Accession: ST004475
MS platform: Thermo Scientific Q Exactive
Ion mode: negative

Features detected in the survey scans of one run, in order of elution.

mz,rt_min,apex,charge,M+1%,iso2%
222.030,2.92,5.7e4,-,-,-
167.016,2.92,4.0e4,-,-,-
165.069,2.92,3.6e4,-,-,-
246.075,2.93,2.5e5,1,13,-
146.082,2.93,2.3e5,-,-,-
88.040,2.93,1.3e5,-,-,-
181.009,2.93,7.1e4,-,-,-
250.145,2.93,3.8e4,-,-,-
213.186,2.93,3.5e4,-,-,-
124.040,2.93,3.5e4,-,-,-
171.103,2.94,2.5e5,-,-,-
175.025,2.94,2.3e5,-,-,-
162.056,2.94,1.2e5,-,-,-
243.103,2.94,8.7e4,-,-,-
253.031,2.94,8.3e4,-,-,-
151.026,2.94,6.8e4,-,-,-
307.095,2.94,6.7e4,-,-,-
133.051,2.94,6.1e4,-,-,-
123.989,2.94,5.0e4,-,-,-
211.134,2.94,5.0e4,-,-,-
283.972,2.94,3.8e4,-,-,-
147.045,2.95,4.0e5,1,11,-
183.102,2.95,9.4e4,-,-,-
295.050,2.95,6.1e4,-,-,-
83.001,2.95,6.0e4,-,-,-
285.086,2.95,5.5e4,-,-,-
199.134,2.95,5.5e4,-,-,-
118.005,2.95,3.6e4,-,-,-
130.135,2.96,1.4e5,-,-,-
116.051,2.96,1.1e5,-,-,-
218.207,2.96,8.8e4,-,-,-
143.916,2.96,8.2e4,-,-,-
83.049,2.96,6.0e4,-,-,-
136.017,2.96,5.9e4,-,-,-
158.061,2.96,5.7e4,-,-,-
303.145,2.96,4.1e4,-,-,-
303.029,2.96,3.6e4,-,-,-
140.964,2.97,2.6e5,-,-,-
130.059,2.97,5.6e4,-,-,-
229.144,2.97,3.9e4,-,-,-
